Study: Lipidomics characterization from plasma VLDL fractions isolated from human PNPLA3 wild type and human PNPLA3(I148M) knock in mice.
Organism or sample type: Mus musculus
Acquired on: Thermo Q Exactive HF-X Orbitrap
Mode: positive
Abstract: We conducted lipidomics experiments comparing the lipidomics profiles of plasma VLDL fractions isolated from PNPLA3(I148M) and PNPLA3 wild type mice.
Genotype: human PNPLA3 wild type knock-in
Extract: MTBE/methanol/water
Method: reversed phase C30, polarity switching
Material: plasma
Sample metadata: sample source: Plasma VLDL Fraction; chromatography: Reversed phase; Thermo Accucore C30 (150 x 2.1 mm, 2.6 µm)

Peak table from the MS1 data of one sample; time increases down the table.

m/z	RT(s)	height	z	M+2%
645.4984	390	1.8e5	-	-
339.1390	392	1.1e5	-	-
717.6128	397	1.8e5	-	-
629.5032	399	2.4e5	-	-
497.4242	399	2.3e5	-	-
678.4710	399	1.3e5	-	-
703.5405	400	2.7e5	-	-
383.4440	400	1.0e5	-	-
688.5209	401	3.7e5	1	-
327.2016	401	1.1e5	-	-
644.4948	402	4.7e5	-	-
746.5628	402	4.0e5	-	-
790.5895	403	2.5e5	-	-
384.3471	408	3.1e5	-	-
408.3320	408	1.5e5	-	-
279.1579	408	1.4e5	-	-
470.3509	408	1.3e5	-	-
436.3417	409	2.4e5	1	-
791.5924	409	1.2e5	-	-
256.1541	409	1.1e5	-	-
454.2925	409	3.5e5	1	-
479.3484	409	1.8e5	-	-
269.2103	409	1.0e5	-	-
364.3421	410	2.7e5	-	-
601.4716	410	2.1e5	-	-
429.2400	410	1.8e5	-	-
834.6154	410	1.4e5	-	-
233.1538	410	1.4e5	-	-
328.2845	410	1.2e5	-	-
339.3733	410	1.2e5	-	-
406.3529	410	1.1e5	-	-
351.3296	411	1.6e5	-	-
804.6048	411	1.3e5	-	-
415.3030	411	1.1e5	-	-
616.4903	411	1.1e5	-	-
391.3417	411	1.1e5	-	-
448.3376	411	1.1e5	-	-
733.5504	411	1.0e5	-	-
716.5519	412	3.1e5	-	-
513.4194	412	2.0e5	-	-
776.5734	413	1.5e5	1	-
421.3520	413	1.0e5	-	-
381.3404	415	1.2e5	-	-
429.3187	416	1.1e5	-	-
540.4107	416	1.1e5	-	-
371.3156	417	3.4e5	-	-
388.3422	417	2.1e5	-	-
477.4782	417	1.1e5	-	-
673.5293	419	1.8e5	-	-
496.3853	419	1.4e5	-	-
717.5559	419	1.3e5	-	-
464.3949	419	1.0e5	-	-
469.3931	420	2.2e5	-	-
761.5823	420	1.2e5	-	-
208.1696	420	1.1e5	-	-
453.3981	421	1.9e5	-	-
452.3582	421	1.2e5	-	-
572.4640	421	1.0e5	-	-
747.5664	425	2.2e5	-	-
585.4770	425	2.7e5	-	-
475.3936	425	1.2e5	-	-
279.1064	426	1.0e5	-	-
440.3852	427	1.2e5	-	-
227.2117	427	1.1e5	-	-
245.1721	427	1.1e5	-	-
409.3716	429	1.2e5	-	-
672.5258	430	4.5e5	-	-
760.6666	430	2.5e5	-	-
684.6126	430	2.1e5	-	-
786.6856	430	1.2e5	-	-
457.3500	430	1.1e5	-	-
256.0867	431	1.1e5	-	-
283.2129	432	1.1e5	-	-
740.7005	432	1.0e5	-	-
722.5891	433	3.3e5	-	-
392.3734	433	1.5e5	-	-
701.6908	433	1.0e5	-	-
759.6734	434	1.8e5	-	-
294.9388	434	1.2e5	-	-
739.5737	435	3.6e5	-	-
679.6354	435	3.0e5	-	-
395.3560	437	2.7e5	-	-
791.6893	437	1.8e5	-	-
769.7143	437	1.6e5	-	-
406.3291	438	4.0e5	-	-
290.2837	438	1.7e5	-	-
726.6112	438	1.7e5	-	-
364.3054	438	1.3e5	-	-
309.2034	438	1.1e5	-	-
875.7564	439	1.4e5	-	-
760.6968	440	1.4e5	-	-
256.2271	440	1.1e5	-	-
683.6091	441	3.8e5	-	-
666.6014	441	1.8e5	-	-
353.3023	441	1.7e5	-	-
407.3342	441	1.3e5	-	-
725.6877	442	2.9e5	1	-
680.6385	442	1.7e5	-	-
385.2924	442	1.1e5	-	-
706.6421	443	1.1e5	-	-
702.2138	443	5.0e5	1	49
707.1694	444	1.1e5	-	-
541.4508	445	2.5e5	-	-
705.6387	446	5.1e5	-	-
437.3610	446	2.0e5	-	-
457.3500	446	1.1e5	-	-
322.1862	446	1.0e5	-	-
209.1648	447	1.0e5	-	-
413.3239	450	1.0e5	-	-
429.2405	451	1.2e5	-	-
665.5972	455	3.6e5	-	-
761.6930	455	2.3e5	-	-
701.6908	455	1.1e5	-	-
378.3579	456	1.0e5	-	-
876.7605	457	1.1e5	-	-
420.3682	458	1.8e5	-	-
760.6966	458	1.3e5	-	-
312.3258	459	4.3e5	-	-
748.6839	459	1.1e5	-	-
720.6528	459	1.2e5	-	-
726.6923	460	1.3e5	-	-
305.0290	460	1.0e5	-	-
470.4207	461	3.1e5	-	-
270.2427	461	2.1e5	-	-
740.5782	461	1.9e5	-	-
291.2722	461	1.1e5	-	-
492.4028	462	1.9e5	-	-
716.6309	469	1.7e5	-	-
361.1839	469	1.1e5	-	-
419.3153	471	1.7e5	-	-
313.1619	472	1.1e5	-	-
478.4105	474	1.2e5	-	-
381.3403	482	1.0e5	-	-
404.3314	483	1.3e5	-	-
339.3733	486	1.0e5	-	-
552.1967	489	1.2e5	-	-
441.2978	491	1.7e5	-	-
675.6769	491	1.1e5	-	-
361.3271	493	1.3e5	-	-
360.3235	496	4.5e5	-	-
312.3259	496	1.8e5	-	-
730.6542	501	2.9e5	-	-
223.0699	502	2.6e5	-	-
512.3011	502	1.1e5	-	-
277.0693	503	1.9e5	-	-
225.0653	503	1.0e5	-	-
751.6333	504	2.6e5	1	-
729.6508	505	5.3e5	-	-
333.2397	505	1.1e5	-	-
255.0749	505	1.0e5	-	-
731.6611	506	1.6e5	-	-
423.3450	507	2.2e5	-	-
215.1755	507	1.0e5	-	-
709.6818	509	1.6e5	-	-
689.5244	510	1.2e5	-	-
248.1352	511	1.4e5	-	-
492.4028	512	1.3e5	-	-
335.2192	512	1.1e5	-	-
339.3733	513	1.1e5	-	-
781.1877	514	1.1e5	-	-
776.2330	515	4.1e5	1	71
361.3271	519	1.1e5	-	-
220.9346	528	1.0e5	-	-
293.1721	529	1.3e5	-	-
404.3313	530	1.3e5	-	-
656.5098	532	1.2e5	-	-
448.3997	538	1.0e5	-	-
378.3210	540	1.0e5	-	-
760.6667	553	1.1e5	-	-
240.1898	553	1.0e5	-	-
318.3155	567	1.1e5	-	-
512.5039	568	1.6e5	-	-
252.1447	573	1.4e5	-	-
266.1385	574	1.0e5	-	-
447.3450	575	1.6e5	-	-
626.2160	575	1.3e5	-	-
294.9388	575	1.2e5	-	-
786.6324	580	1.3e5	-	-
850.2514	590	3.0e5	1	63
285.2981	590	1.0e5	-	-
476.3067	591	1.1e5	-	-
306.0312	596	1.0e5	-	-
322.2525	597	2.1e5	-	-
309.1672	601	1.1e5	-	-
323.2559	602	1.0e5	-	-
786.6321	606	2.0e5	-	-
266.1965	606	1.3e5	-	-
432.2382	606	1.0e5	-	-
395.3500	607	4.6e5	-	-
266.1475	609	1.3e5	-	-
291.2721	609	1.0e5	-	-
487.3607	610	1.0e5	-	-
639.5825	611	1.9e5	1	-
381.3402	611	1.1e5	-	-
674.6199	612	3.9e5	-	-
695.5490	612	1.1e5	-	-
251.1252	613	1.2e5	-	-
745.6572	614	4.3e5	-	-
638.6279	615	3.0e5	-	-
675.6233	617	2.0e5	-	-
725.6880	617	1.0e5	-	-
271.1878	620	1.1e5	-	-
220.9345	624	1.3e5	-	-
660.6089	625	2.1e5	-	-
480.5506	627	1.1e5	-	-
283.2128	628	1.1e5	-	-
307.2489	628	1.0e5	-	-
295.2243	628	1.2e5	-	-
746.6618	629	1.8e5	-	-
258.1561	629	1.3e5	-	-
271.1879	631	1.0e5	-	-
531.4082	635	1.8e5	-	-
204.1173	635	1.1e5	-	-
701.5605	636	2.6e5	1	-
332.3309	636	2.0e5	-	-
804.5549	636	1.6e5	1	-
322.2526	638	1.5e5	-	-
203.1503	639	1.0e5	-	-
255.0749	641	1.1e5	-	-
806.5557	642	1.0e5	-	-
705.5910	643	3.1e5	-	-
224.1500	643	1.3e5	-	-
684.6123	645	3.1e5	-	-
706.5943	647	1.5e5	-	-
771.6726	647	1.1e5	-	-
874.5579	650	1.6e5	-	-
536.1657	654	1.3e5	-	-
700.6369	654	1.0e5	-	-
663.6403	655	1.5e5	-	-
255.1062	656	4.5e5	-	-
830.5702	657	2.3e5	1	-
780.5542	658	1.8e5	1	-
216.1456	660	1.3e5	-	-
700.2345	662	1.5e5	1	-
343.2243	662	1.0e5	-	-
339.2139	663	1.2e5	-	-
225.1960	663	1.1e5	-	-
924.2712	665	2.5e5	1	79
309.2278	667	1.4e5	-	-
517.2565	667	1.3e5	-	-
302.2336	667	1.3e5	-	-
283.2128	667	1.2e5	-	-
487.3608	667	1.1e5	-	-
267.1930	669	1.1e5	-	-
240.1898	669	1.1e5	-	-
671.6088	670	1.2e5	-	-
757.5576	671	2.8e5	1	-
204.1239	671	1.0e5	-	-
268.1020	672	1.0e5	-	-
689.5598	674	1.6e5	-	-
209.1648	674	1.1e5	-	-
242.1611	675	1.1e5	-	-
405.1254	678	1.5e5	-	-
337.1378	678	1.2e5	-	-
307.1880	678	1.0e5	-	-
673.5292	679	1.0e5	-	-
220.9346	682	1.1e5	-	-
294.9388	683	1.3e5	-	-
476.3066	687	1.1e5	-	-
207.0853	689	1.3e5	-	-
235.1914	689	1.0e5	-	-
780.5543	689	3.5e5	1	-
421.3518	689	1.1e5	-	-
457.2772	690	1.9e5	-	-
307.2489	690	1.1e5	-	-
378.3210	694	1.1e5	-	-
222.1348	695	1.1e5	-	-
231.1349	697	1.1e5	-	-
540.5357	697	1.6e5	-	-
364.3054	698	1.1e5	-	-
393.3390	699	4.8e5	-	-
346.3467	704	1.8e5	-	-
271.1878	705	1.1e5	-	-
229.1046	705	1.0e5	-	-
231.1201	705	1.4e5	-	-
508.5817	706	1.2e5	-	-
241.0696	709	1.1e5	-	-
265.2022	710	1.3e5	-	-
215.0791	712	2.2e5	-	-
257.1358	712	1.6e5	-	-
228.1456	712	1.3e5	-	-
337.2344	713	1.4e5	-	-
249.1462	713	1.2e5	-	-
235.1914	713	1.0e5	-	-
257.1721	714	1.6e5	-	-
270.1558	714	1.1e5	-	-
744.5538	715	1.7e5	-	-
211.1440	716	1.3e5	-	-
280.1760	716	1.2e5	-	-
227.1005	716	1.1e5	-	-
240.1899	716	1.1e5	-	-
264.1811	716	1.0e5	-	-
756.5542	717	4.4e5	1	23
362.1508	717	3.5e5	-	-
381.3403	717	1.2e5	-	-
269.2103	717	1.0e5	-	-
254.1609	718	1.5e5	-	-
248.1240	718	1.4e5	-	-
333.2397	718	1.2e5	-	-
293.1970	718	1.1e5	-	-
238.1660	719	1.1e5	-	-
225.1604	720	1.1e5	-	-
280.0966	720	1.1e5	-	-
847.6052	720	1.6e5	-	-
204.1595	720	1.4e5	-	-
570.5479	720	1.3e5	-	-
239.0801	720	1.3e5	-	-
293.2087	720	1.1e5	-	-
755.6775	721	3.2e5	-	-
758.6775	721	2.6e5	-	-
215.1755	721	1.4e5	-	-
338.2173	721	1.2e5	-	-
251.2229	721	1.2e5	-	-
291.2535	721	1.1e5	-	-
681.5796	721	1.0e5	-	-
685.6938	722	1.8e5	-	-
201.1597	722	1.6e5	-	-
432.2380	722	1.3e5	-	-
307.2489	722	1.3e5	-	-
240.1529	722	1.3e5	-	-
700.6363	723	2.9e5	-	-
224.9249	723	1.3e5	-	-
204.1239	723	1.0e5	-	-
229.1658	724	1.7e5	-	-
210.1603	724	1.5e5	-	-
277.2019	724	1.1e5	-	-
429.3187	724	1.1e5	-	-
508.5818	725	3.9e5	1	-
786.7099	725	1.4e5	-	-
542.4267	725	1.4e5	-	-
211.0927	725	1.4e5	-	-
673.5293	725	1.2e5	-	-
302.2337	725	1.2e5	-	-
732.6894	725	1.2e5	-	-
487.3606	725	1.2e5	-	-
203.1504	725	1.1e5	-	-
386.3415	725	1.0e5	-	-
295.2127	725	1.0e5	-	-
668.6657	726	1.6e5	-	-
325.1980	726	1.6e5	-	-
232.1545	726	1.5e5	-	-
647.6450	727	1.8e5	-	-
266.1964	727	1.2e5	-	-
240.1706	727	1.2e5	-	-
706.5931	728	2.3e5	-	-
452.3581	728	1.2e5	-	-
317.1568	728	1.9e5	-	-
415.3032	728	1.7e5	-	-
319.2841	728	1.7e5	-	-
255.0750	728	1.5e5	-	-
231.1591	728	1.3e5	-	-
295.2491	728	1.3e5	-	-
392.2878	728	1.2e5	-	-
222.1348	728	1.1e5	-	-
333.1526	728	1.0e5	-	-
235.1550	729	1.9e5	-	-
283.2243	729	1.9e5	-	-
364.3054	729	1.5e5	-	-
294.2277	729	1.3e5	-	-
295.2240	729	1.1e5	-	-
331.2088	729	1.1e5	-	-
280.0969	729	1.0e5	-	-
260.1353	730	1.3e5	-	-
245.1607	730	1.2e5	-	-
385.2925	730	1.2e5	-	-
311.2556	730	1.2e5	-	-
861.7678	730	1.2e5	-	-
787.7088	731	1.9e5	-	-
547.4000	731	1.9e5	-	-
724.7056	731	1.3e5	-	-
305.0289	731	1.1e5	-	-
288.9218	732	2.5e5	-	-
220.9345	732	1.9e5	-	-
323.2189	732	1.5e5	-	-
384.3257	732	1.3e5	-	-
744.7014	733	3.2e5	-	-
226.9514	733	2.3e5	-	-
201.6437	733	1.9e5	-	-
663.6401	733	1.8e5	-	-
750.7229	733	1.7e5	-	-
776.5741	733	1.4e5	-	-
395.3509	734	4.1e5	-	-
755.5560	734	4.0e5	-	-
709.6920	734	4.0e5	-	-
704.6605	734	3.9e5	-	-
360.3236	734	3.5e5	-	-
339.1387	734	3.2e5	-	-
771.6943	734	2.7e5	-	-
201.6379	734	2.6e5	-	-
423.3451	734	2.5e5	-	-
546.4884	734	2.4e5	-	-
294.9387	734	1.7e5	-	-
225.0653	734	1.6e5	-	-
356.9093	734	1.6e5	-	-
770.5704	734	1.5e5	-	-
706.5384	734	1.4e5	-	-
201.8943	734	1.3e5	-	-
393.4218	735	3.0e5	-	-
388.8006	735	2.8e5	-	-
245.1719	735	2.5e5	-	-
